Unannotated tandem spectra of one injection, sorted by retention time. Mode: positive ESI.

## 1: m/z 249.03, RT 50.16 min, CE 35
mz = [101.07,114.94,117.04,173.01,174.04,174.97,230.98];
h = [6.9,32.7,14.2,100.0,4.3,7.3,8.4];

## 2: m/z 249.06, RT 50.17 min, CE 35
mz = [101.03,115.00,116.99,172.99,174.90,231.02];
h = [5.8,30.6,12.6,100.0,9.2,9.4];

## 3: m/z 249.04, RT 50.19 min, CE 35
mz = [101.06,114.98,117.11,173.02,174.13,175.14,230.97];
h = [5.0,29.1,12.2,100.0,5.7,6.0,9.8];

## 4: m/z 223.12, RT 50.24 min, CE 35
mz = [207.02,208.02,209.00];
h = [100.0,20.1,8.3];

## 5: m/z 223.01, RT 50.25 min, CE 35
mz = [207.04,208.04,209.00];
h = [100.0,20.8,9.5];

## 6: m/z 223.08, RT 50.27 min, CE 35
mz = [207.04,208.05,208.99];
h = [100.0,20.4,8.3];

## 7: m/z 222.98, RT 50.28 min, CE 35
mz = [207.07,208.06,209.00];
h = [100.0,19.6,8.8];

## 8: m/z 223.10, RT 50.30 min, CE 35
mz = [207.02,208.00,208.98];
h = [100.0,22.0,9.7];

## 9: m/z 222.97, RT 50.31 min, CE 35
mz = [207.05,208.02,208.97];
h = [100.0,20.6,9.6];

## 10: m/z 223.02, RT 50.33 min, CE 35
mz = [207.03,208.08,209.08];
h = [100.0,21.8,8.7];

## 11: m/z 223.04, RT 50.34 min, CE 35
mz = [207.03,208.02,209.00];
h = [100.0,21.0,8.4];

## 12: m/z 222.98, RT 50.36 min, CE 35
mz = [207.03,208.03,209.05];
h = [100.0,21.1,8.4];

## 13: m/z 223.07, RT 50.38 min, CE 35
mz = [207.04,208.04,209.01];
h = [100.0,20.1,9.4];

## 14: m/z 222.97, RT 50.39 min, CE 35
mz = [207.03,208.03,209.01];
h = [100.0,20.3,8.3];

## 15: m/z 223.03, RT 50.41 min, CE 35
mz = [207.07,208.07,209.01];
h = [100.0,17.3,9.5];

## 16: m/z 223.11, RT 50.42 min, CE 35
mz = [207.03,208.05,209.02];
h = [100.0,20.1,9.1];

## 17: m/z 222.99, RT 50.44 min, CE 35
mz = [207.05,208.06,208.99];
h = [100.0,20.4,7.9];

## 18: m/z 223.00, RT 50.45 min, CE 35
mz = [207.07,208.07,208.99];
h = [100.0,18.6,9.4];

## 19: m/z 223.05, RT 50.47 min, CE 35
mz = [207.05,208.05,209.03];
h = [100.0,18.9,8.3];

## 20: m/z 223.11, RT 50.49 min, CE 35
mz = [207.03,208.08,209.06];
h = [100.0,21.5,9.0];

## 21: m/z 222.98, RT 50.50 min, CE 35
mz = [207.02,208.04,209.00];
h = [100.0,18.4,8.3];

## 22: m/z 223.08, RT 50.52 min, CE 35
mz = [207.00,208.02,209.01];
h = [100.0,21.2,8.6];

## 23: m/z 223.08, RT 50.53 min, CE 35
mz = [207.03,208.05,209.01];
h = [100.0,22.4,9.0];

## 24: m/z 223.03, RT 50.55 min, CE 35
mz = [207.01,208.02,208.98];
h = [100.0,19.0,8.5];

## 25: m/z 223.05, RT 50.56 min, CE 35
mz = [207.03,208.04,209.08];
h = [100.0,21.0,7.6];

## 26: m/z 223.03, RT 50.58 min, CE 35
mz = [207.01,208.04,208.97];
h = [100.0,19.4,9.7];

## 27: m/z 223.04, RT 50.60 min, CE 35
mz = [206.99,208.03,208.98];
h = [100.0,19.6,8.9];

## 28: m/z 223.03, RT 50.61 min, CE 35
mz = [207.02,208.01,209.00];
h = [100.0,19.5,8.3];

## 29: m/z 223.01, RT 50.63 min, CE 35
mz = [207.05,208.04,209.01];
h = [100.0,20.3,9.6];

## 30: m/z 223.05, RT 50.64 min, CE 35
mz = [207.07,208.09,209.09];
h = [100.0,20.8,9.0];

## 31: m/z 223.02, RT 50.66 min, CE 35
mz = [207.04,208.10,209.05];
h = [100.0,21.4,8.9];

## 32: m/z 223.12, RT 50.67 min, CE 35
mz = [207.08,208.05,209.04];
h = [100.0,19.5,9.2];

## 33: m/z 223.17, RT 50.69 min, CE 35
mz = [207.05,208.01,209.01];
h = [100.0,19.8,9.1];

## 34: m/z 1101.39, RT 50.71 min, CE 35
mz = [485.23,486.20,607.34,647.30,665.21,666.22,892.31,1043.39,1083.48,1084.51];
h = [12.3,9.4,10.4,22.0,100.0,25.9,14.4,31.7,19.0,9.9];

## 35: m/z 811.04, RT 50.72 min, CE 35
mz = [665.98,680.07,681.05,722.64,736.59,737.49,787.83,788.61,793.58,801.78];
h = [9.5,38.6,9.4,9.8,100.0,19.7,12.4,8.7,6.0,6.7];

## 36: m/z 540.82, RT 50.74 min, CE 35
mz = [456.33,474.67,482.54,491.44,497.79,498.60,509.68,525.07,525.78,526.86];
h = [12.3,5.9,7.8,100.0,27.2,11.4,56.2,10.6,54.2,8.5];

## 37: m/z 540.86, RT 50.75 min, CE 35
mz = [405.00,456.24,491.35,492.03,497.93,509.66,510.48,525.36,526.03,529.18];
h = [10.2,10.2,100.0,17.1,27.7,60.1,15.2,30.3,26.5,10.8];

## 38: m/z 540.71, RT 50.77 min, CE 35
mz = [453.72,456.17,482.09,484.04,491.42,497.91,509.78,524.59,525.56,529.89];
h = [7.9,9.8,11.6,5.6,100.0,25.2,71.3,8.7,50.7,5.9];

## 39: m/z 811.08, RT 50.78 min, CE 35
mz = [666.08,679.88,680.57,722.69,736.59,737.55,787.79,788.57,793.37,794.06];
h = [8.2,26.0,23.6,10.6,100.0,18.2,8.9,9.9,4.0,4.3];

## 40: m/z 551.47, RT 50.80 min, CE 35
mz = [210.24,211.14,324.23,325.35,389.97,438.24,468.94,494.75,495.44,542.47];
h = [8.9,6.0,100.0,16.7,5.2,15.9,5.0,18.1,11.9,7.0];

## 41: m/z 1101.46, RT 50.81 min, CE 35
mz = [485.25,607.34,647.29,665.29,666.37,892.37,1043.35,1044.34,1083.55,1084.67];
h = [12.9,10.3,21.3,100.0,27.7,10.3,35.7,10.9,26.0,11.1];

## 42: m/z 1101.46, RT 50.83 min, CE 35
mz = [485.26,486.23,607.27,647.27,665.22,666.24,892.34,1043.38,1083.54,1084.64];
h = [11.2,8.2,10.1,22.3,100.0,25.1,15.6,38.3,26.6,9.7];

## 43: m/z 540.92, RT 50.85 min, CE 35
mz = [453.85,456.25,481.94,491.10,491.71,497.96,509.77,525.41,526.13,529.11];
h = [7.2,9.5,18.8,56.4,50.4,44.8,100.0,52.2,28.7,9.6];

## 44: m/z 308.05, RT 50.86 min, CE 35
mz = [175.07,201.95,208.04,209.21,244.04,244.99,265.88,266.95,279.99,281.10];
h = [10.8,34.9,9.2,9.1,100.0,22.7,67.0,8.9,93.0,13.1];

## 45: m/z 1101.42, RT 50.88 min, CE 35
mz = [485.33,486.28,607.25,647.26,665.25,666.33,892.33,1043.39,1083.54,1084.59];
h = [13.9,8.7,10.8,20.8,100.0,18.2,13.0,34.6,25.3,10.2];

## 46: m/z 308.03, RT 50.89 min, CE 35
mz = [174.99,201.96,208.08,209.08,244.05,245.08,265.96,266.93,279.99,281.08];
h = [10.6,34.4,8.8,12.6,91.9,25.4,64.6,5.8,100.0,11.6];

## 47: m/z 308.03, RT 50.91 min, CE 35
mz = [175.05,202.01,208.04,209.08,244.03,245.06,265.94,267.02,280.01,281.10];
h = [9.1,29.7,8.3,13.3,90.0,21.2,61.2,10.0,100.0,8.1];

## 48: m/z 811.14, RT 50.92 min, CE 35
mz = [665.95,679.74,680.51,722.61,727.72,736.59,737.54,788.24,793.58,801.72];
h = [12.5,21.8,32.2,8.5,5.7,100.0,22.6,21.2,7.3,7.6];

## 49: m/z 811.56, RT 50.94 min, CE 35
mz = [666.58,680.05,681.04,722.59,728.10,736.35,737.12,788.11,793.73,801.79];
h = [11.2,61.9,10.0,9.2,8.3,100.0,87.6,23.1,11.8,18.0];

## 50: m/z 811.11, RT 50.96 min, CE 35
mz = [665.81,679.81,680.51,722.55,736.62,737.57,787.77,788.52,793.04,801.73];
h = [5.5,25.0,22.1,12.7,100.0,11.7,7.4,16.6,6.2,7.6];

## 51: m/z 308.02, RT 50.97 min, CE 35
mz = [174.99,201.96,208.09,209.17,244.00,245.07,265.89,266.94,280.03,281.05];
h = [11.7,36.3,10.4,13.3,98.3,30.4,71.3,11.6,100.0,14.2];

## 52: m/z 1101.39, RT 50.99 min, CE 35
mz = [485.27,486.23,607.29,647.30,665.30,666.26,892.40,1043.37,1083.52,1084.55];
h = [11.4,8.5,9.7,20.1,100.0,23.1,12.9,39.5,21.0,10.6];

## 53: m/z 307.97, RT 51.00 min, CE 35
mz = [175.08,201.97,208.10,209.14,244.05,245.12,265.91,266.92,279.98,281.10];
h = [9.1,27.1,7.5,9.2,100.0,23.2,63.8,6.6,93.6,9.0];

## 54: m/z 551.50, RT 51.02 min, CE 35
mz = [185.15,210.21,211.21,324.25,325.27,389.73,438.35,485.53,495.08,500.03];
h = [4.9,11.2,7.9,100.0,13.7,6.2,19.3,6.3,28.3,5.7];

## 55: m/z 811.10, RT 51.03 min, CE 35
mz = [666.03,679.79,680.63,722.57,736.61,737.53,788.10,793.20,793.85,802.15];
h = [9.2,26.3,32.3,10.8,100.0,19.9,17.7,5.4,4.6,4.6];

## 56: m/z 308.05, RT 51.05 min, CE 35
mz = [175.03,201.96,208.14,209.10,244.06,245.10,265.95,266.93,279.99,281.10];
h = [11.0,34.9,8.2,12.0,98.8,25.5,69.6,11.0,100.0,12.1];

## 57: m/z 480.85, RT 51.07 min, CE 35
mz = [437.98,439.22,439.99,441.08,455.54,456.91,457.66];
h = [69.2,18.4,100.0,15.2,11.5,7.2,14.7];

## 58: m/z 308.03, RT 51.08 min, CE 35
mz = [175.06,202.07,208.14,209.19,243.97,245.02,265.87,266.90,280.05,281.19];
h = [11.1,30.6,10.2,12.7,94.9,23.2,65.1,10.3,100.0,12.7];

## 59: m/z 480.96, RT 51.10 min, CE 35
mz = [439.20,440.02,441.10,456.60,457.45,458.64];
h = [22.1,100.0,18.6,3.0,19.9,3.4];

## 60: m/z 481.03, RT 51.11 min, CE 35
mz = [438.11,439.32,440.06,440.96,455.59,457.32];
h = [34.8,19.9,100.0,16.6,5.2,19.4];

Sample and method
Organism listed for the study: Lotus japonicus
Instrument: LTQ-FT (Thermo Fisher Scientific)
Sample: ecotype: B-129; tissue: stem; organism: Lotus japonicus
Project: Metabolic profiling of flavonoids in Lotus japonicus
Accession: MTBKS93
